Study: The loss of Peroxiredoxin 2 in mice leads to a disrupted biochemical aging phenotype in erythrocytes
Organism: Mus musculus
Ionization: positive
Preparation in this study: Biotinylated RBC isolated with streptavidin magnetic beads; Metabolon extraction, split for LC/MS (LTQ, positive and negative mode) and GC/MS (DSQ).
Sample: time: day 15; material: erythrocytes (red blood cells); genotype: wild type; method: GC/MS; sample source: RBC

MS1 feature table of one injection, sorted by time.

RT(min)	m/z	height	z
3.98	120.4	7.9e4	-
3.98	206.6	2.6e5	-
3.98	71.5	8.7e4	-
3.99	170.3	6.7e4	-
4.00	119.7	1.0e5	-
4.00	251.1	6.2e4	-
4.00	187.4	7.3e4	-
4.01	206.2	7.7e4	-
4.01	249.2	7.0e4	-
4.01	99.5	6.8e4	-
4.02	188.9	6.5e4	-
4.04	96.4	7.1e4	-
4.04	146.3	6.1e4	-
4.05	58.8	8.9e4	-
4.05	191.5	1.1e5	-
4.05	87.1	9.8e4	-
4.05	282.2	9.5e4	-
4.06	86.1	1.1e5	-
4.06	249.1	6.3e4	-
4.06	209.2	1.4e5	1
4.07	143.9	9.5e4	-
4.07	170.1	9.0e4	-
4.08	173.1	2.3e5	-
4.08	99.3	1.9e5	-
4.08	189.2	1.6e5	-
4.08	169.1	9.6e4	-
4.08	205.7	8.9e4	-
4.08	196.2	7.4e4	-
4.08	129.5	6.2e4	-
4.08	135.0	2.8e5	-
4.08	58.1	2.2e5	-
4.08	316.1	2.1e5	-
4.08	132.1	2.0e5	-
4.08	115.0	2.0e5	-
4.08	204.9	1.7e5	-
4.08	130.1	1.5e5	-
4.08	178.1	1.5e5	-
4.08	87.1	1.3e5	-
4.08	137.0	1.3e5	-
4.08	118.1	1.2e5	-
4.08	206.3	1.1e5	-
4.08	190.5	1.1e5	-
4.08	116.1	1.1e5	-
4.08	61.1	1.1e5	-
4.08	103.1	1.1e5	-
4.08	219.9	1.0e5	-
4.08	119.0	9.8e4	-
4.08	57.1	9.4e4	-
4.08	104.2	9.4e4	-
4.08	177.2	8.4e4	-
4.08	55.1	8.3e4	-
4.08	143.2	8.2e4	-
4.08	105.1	6.5e4	-
4.08	122.0	6.4e4	-
4.08	250.2	6.2e4	-
4.08	265.3	2.4e5	-
4.08	70.1	1.7e5	-
4.08	134.0	1.0e5	-
4.08	136.0	9.1e4	-
4.08	120.9	8.5e4	-
4.08	85.4	6.0e4	-
4.08	60.0	6.0e4	-
4.09	63.1	1.1e5	-
4.11	56.2	1.5e5	-
4.11	125.1	1.3e5	-
4.11	110.1	1.3e5	-
4.11	55.1	8.4e4	-
4.12	68.4	6.8e4	-
4.12	51.1	6.3e4	-
4.12	86.0	6.4e4	-
4.13	70.0	8.0e4	-
4.13	78.3	7.4e4	-
4.13	84.1	9.3e4	-
4.14	115.1	6.5e4	-
4.14	96.2	8.9e4	-
4.15	170.2	7.7e4	-
4.15	267.1	5.9e4	-
4.15	66.0	8.2e4	-
4.16	295.1	1.7e5	1
4.16	206.1	1.5e5	-
4.16	187.4	7.0e4	-
4.16	71.1	6.0e4	-
4.18	58.8	8.2e4	-
4.18	116.2	6.1e4	-
4.19	146.1	1.1e5	-
4.19	318.1	1.2e5	1
4.19	225.2	1.0e5	-
4.19	193.1	1.0e5	-
4.21	205.2	6.2e4	-
4.21	170.0	7.7e4	-
4.21	193.8	6.8e4	-
4.22	281.2	1.6e5	-
4.22	56.1	1.2e5	-
4.22	115.1	1.1e5	-
4.22	100.3	6.3e4	-
4.22	57.0	6.2e4	-
4.22	58.1	1.8e5	-
4.22	189.2	1.0e5	-
4.22	229.1	6.1e4	-
4.23	131.1	1.1e5	-
4.23	191.4	1.1e5	-
4.23	65.9	8.1e4	-
4.23	132.6	7.2e4	-
4.23	76.4	1.5e5	-
4.23	95.7	7.8e4	-
4.23	119.5	6.0e4	-
4.25	145.7	6.5e4	-
4.26	116.3	6.9e4	-
4.28	170.1	7.1e4	-
4.29	146.1	1.5e5	-
4.29	96.0	9.3e4	-
4.30	280.9	7.7e4	-
4.30	55.2	6.0e4	-
4.30	57.1	2.4e5	-
4.30	84.1	1.0e5	-
4.30	115.9	7.0e4	-
4.31	206.3	1.1e5	-
4.31	208.1	2.4e5	-
4.31	205.4	6.8e4	-
4.31	295.2	6.6e4	-
4.32	209.1	1.1e5	-
4.32	119.6	1.0e5	-
4.33	56.1	1.4e5	-
4.33	172.7	1.2e5	-
4.34	129.2	2.1e5	-
4.34	128.1	5.9e4	-
4.34	173.3	1.8e5	-
4.34	60.0	8.3e4	-
4.35	205.5	7.5e4	-
4.35	281.2	1.8e5	-
4.36	144.1	2.4e5	-
4.36	206.3	1.5e5	-
4.36	143.3	1.3e5	-
4.36	114.2	1.2e5	-
4.36	151.2	1.1e5	-
4.36	51.1	1.0e5	-
4.36	85.1	7.7e4	-
4.36	105.0	7.1e4	-
4.36	78.9	7.0e4	-
4.36	53.1	6.9e4	-
4.36	194.1	6.6e4	-
4.36	104.2	5.9e4	-
4.36	102.0	2.8e5	-
4.36	132.1	2.5e5	-
4.36	103.0	2.4e5	-
4.36	89.0	2.4e5	1
4.36	57.1	2.3e5	-
4.36	129.2	2.3e5	-
4.36	60.1	2.1e5	-
4.36	86.1	1.8e5	-
4.36	128.7	1.7e5	-
4.36	218.0	1.7e5	-
4.36	203.2	1.6e5	-
4.36	113.2	1.0e5	-
4.36	94.1	9.2e4	-
4.36	64.6	8.8e4	-
4.37	218.6	2.4e5	-
4.37	142.9	1.1e5	-
4.37	202.6	8.0e4	-
4.37	185.5	7.8e4	-
4.37	187.3	6.7e4	-
4.37	99.1	6.7e4	-
4.37	282.1	6.6e4	-
4.38	280.8	1.1e5	-
4.38	208.3	1.3e5	-
4.39	170.2	7.0e4	-
4.40	78.1	6.2e4	-
4.41	205.8	8.6e4	-
4.42	206.4	1.7e5	-
4.43	76.6	1.5e5	-
4.43	209.3	1.2e5	-
4.43	280.6	7.5e4	-
4.43	190.7	6.8e4	-
4.43	169.6	5.9e4	-
4.45	130.8	7.6e4	-
4.46	242.2	9.2e4	-
4.46	318.0	1.7e5	-
4.46	102.2	1.3e5	-
4.46	56.1	1.2e5	-
4.46	272.0	9.2e4	-
4.46	86.1	8.0e4	-
4.47	104.1	9.8e4	-
4.47	70.1	7.8e4	-
4.47	151.1	7.5e4	-
4.47	104.9	7.5e4	-
4.47	144.1	7.4e4	-
4.47	225.1	2.7e5	1
4.47	209.1	1.4e5	-
4.47	226.3	8.1e4	-
4.47	224.1	7.1e4	-
4.47	205.1	6.5e4	-
4.47	190.1	6.1e4	-
4.48	78.0	6.7e4	-
4.48	191.5	1.7e5	-
4.48	68.6	8.6e4	-
4.48	170.2	6.1e4	-
4.49	206.2	7.0e4	-
4.49	185.1	6.1e4	-
4.50	76.1	1.7e5	-
4.50	58.1	9.3e4	-
4.50	118.0	7.9e4	-
4.50	132.1	7.5e4	-
4.50	59.2	1.3e5	-
4.50	102.1	1.3e5	-
4.50	66.1	7.7e4	-
4.50	281.9	6.0e4	-
4.52	96.1	1.0e5	-
4.52	120.3	6.5e4	-
4.52	205.4	7.2e4	-
4.54	208.0	1.7e5	-
4.56	206.5	1.9e5	-
4.58	146.0	6.4e4	-
4.58	99.9	8.0e4	-
4.59	56.1	9.7e4	-
4.59	170.1	7.4e4	-
4.60	100.2	6.8e4	-
4.60	209.1	1.1e5	-
4.60	68.2	7.0e4	-
4.60	131.2	8.0e4	-
4.61	146.5	2.5e5	-
4.61	217.1	1.1e5	-
4.61	84.0	7.9e4	-
4.61	206.1	8.2e4	-
4.61	189.2	6.9e4	-
4.62	66.1	7.8e4	-
4.63	96.1	9.3e4	-
4.64	221.2	6.7e4	1
4.64	190.0	8.9e4	-
4.64	133.4	6.8e4	-
4.65	163.0	1.2e5	-
4.65	187.5	6.2e4	-
4.65	70.0	6.4e4	-
4.67	77.3	2.3e5	-
4.67	76.3	8.7e4	-
4.67	206.5	1.3e5	-
4.67	96.5	6.1e4	-
4.69	142.2	2.8e5	-
4.69	203.3	2.7e5	1
4.69	141.3	1.8e5	-
4.69	116.1	1.5e5	-
4.69	189.0	1.1e5	-
4.69	87.1	8.9e4	-
4.69	102.2	8.5e4	-
4.69	88.1	8.4e4	-
4.69	60.1	7.1e4	-
4.69	187.2	7.0e4	-
4.69	103.1	6.9e4	-
4.70	101.0	1.9e5	-
4.70	61.1	1.0e5	-
4.73	54.1	2.8e5	-
4.73	99.1	2.6e5	-
4.73	126.1	2.5e5	-
4.73	149.1	2.3e5	-
4.73	107.0	2.2e5	1
4.73	145.3	1.2e5	-
4.73	241.2	1.2e5	-
4.73	132.0	1.1e5	-
4.73	50.4	1.1e5	-
4.73	195.2	1.1e5	-
4.73	104.1	1.0e5	-
4.73	67.9	1.0e5	-
4.73	60.1	9.2e4	-
4.73	51.1	9.2e4	-
4.73	82.1	7.9e4	-
4.73	194.0	7.0e4	-
4.73	62.1	6.2e4	-
4.73	64.0	6.0e4	-
4.73	131.2	1.9e5	-
4.73	119.2	1.9e5	-
4.73	270.3	1.8e5	1
4.73	196.4	1.7e5	-
4.73	68.2	1.6e5	-
4.73	81.1	1.4e5	-
4.73	97.1	1.4e5	-
4.73	96.0	1.3e5	-
4.73	53.3	1.2e5	-
4.73	254.2	1.2e5	-
4.73	114.4	1.0e5	-
4.73	135.1	1.0e5	-
4.73	126.3	9.5e4	-
4.73	193.1	9.1e4	-
4.73	98.5	8.9e4	-
4.73	125.5	8.5e4	-
4.73	90.0	8.3e4	-
4.73	148.7	8.1e4	-
4.73	168.6	7.7e4	-
4.73	268.0	7.4e4	-
4.73	201.2	6.8e4	-
4.75	103.0	2.3e5	-
4.75	191.2	1.8e5	-
4.75	61.1	7.0e4	-
4.75	100.1	2.7e5	-
4.75	66.1	1.5e5	-
4.75	133.1	1.3e5	-
4.75	218.2	9.8e4	-
4.75	101.2	8.9e4	-
4.75	130.6	8.1e4	-
4.75	94.3	7.2e4	-
4.75	87.5	6.2e4	-
4.76	114.1	1.3e5	-
4.77	187.4	8.3e4	-
4.77	93.1	6.9e4	-
4.77	96.3	1.4e5	-
4.78	68.1	2.2e5	-
4.78	102.1	9.8e4	-
4.78	146.5	1.3e5	-
4.78	154.3	6.1e4	-
4.79	355.2	6.9e4	-
4.79	95.9	6.5e4	-
4.81	267.0	9.4e4	-
4.82	145.8	6.5e4	-
4.83	205.0	7.5e4	-
4.84	86.1	1.2e5	-
4.85	107.2	7.9e4	-
4.86	89.1	2.0e5	-
4.86	61.1	1.7e5	-
4.86	54.1	1.5e5	-
4.86	91.1	1.2e5	-
4.86	57.1	9.6e4	-
4.86	53.1	8.9e4	-
4.86	79.0	8.6e4	-
4.86	106.7	6.4e4	-
4.86	154.2	1.5e5	1
4.87	169.4	7.3e4	-
4.87	208.2	1.5e5	-
4.88	206.2	1.2e5	-
4.88	84.1	6.5e4	-
4.88	203.2	1.6e5	-
4.88	187.5	7.1e4	-
4.89	71.4	2.1e5	-
4.89	145.1	1.3e5	-
4.89	87.1	7.3e4	-
4.89	61.1	7.0e4	-
4.89	69.1	2.0e5	-
4.89	71.1	1.5e5	-
4.89	101.0	1.4e5	-
4.89	116.1	8.3e4	-
4.89	103.2	6.2e4	-
4.89	146.1	9.7e4	-
4.90	355.1	8.0e4	-
4.90	190.9	7.1e4	-
4.91	133.2	1.1e5	-
4.91	193.1	1.2e5	-
4.92	176.2	1.7e5	-
4.92	130.8	1.3e5	-
4.92	52.0	8.2e4	-
4.92	80.6	8.2e4	-
4.92	204.2	2.8e5	1
4.92	66.0	2.2e5	-
4.92	146.2	2.0e5	-
4.92	133.0	1.3e5	-
4.92	58.1	1.1e5	-
4.92	86.1	1.1e5	-
4.92	131.2	7.3e4	-
4.92	117.1	7.1e4	-
4.92	119.1	6.7e4	-
4.92	132.1	6.0e4	-
4.92	96.2	7.0e4	-
4.93	100.0	8.8e4	-
4.93	145.7	7.6e4	-
4.93	115.1	9.3e4	-
4.93	209.2	9.1e4	-
4.94	100.3	1.0e5	-
4.94	208.9	9.7e4	-
4.94	68.7	8.9e4	-
4.95	96.2	7.6e4	-
4.95	355.1	6.1e4	-
4.96	119.7	9.1e4	-
4.99	193.1	1.1e5	-
4.99	145.3	6.1e4	-
5.00	119.3	6.2e4	-
5.01	132.7	7.0e4	-
5.01	175.6	7.1e4	-
5.02	59.1	1.6e5	-
5.02	131.2	1.4e5	-
5.02	189.2	1.4e5	-
5.02	203.2	1.2e5	-
5.02	86.0	8.4e4	-
5.02	117.1	7.1e4	-
5.02	173.1	6.8e4	-
5.02	70.0	6.7e4	-
5.02	83.9	6.6e4	-
5.02	145.8	6.5e4	-
5.02	144.2	1.2e5	-
5.02	120.0	1.1e5	-
5.02	117.3	9.4e4	-
5.03	282.3	9.1e4	-
5.03	355.1	2.7e5	-
5.03	357.1	7.6e4	1
5.03	58.1	7.6e4	-
5.03	265.4	5.9e4	-
5.04	356.1	1.1e5	-
5.04	191.7	7.2e4	-
5.04	173.3	6.7e4	-
5.04	57.1	6.5e4	-
5.05	192.4	8.7e4	-
5.05	95.7	6.0e4	-
5.05	56.1	7.9e4	-
5.06	206.3	1.1e5	-
5.06	187.6	6.7e4	-
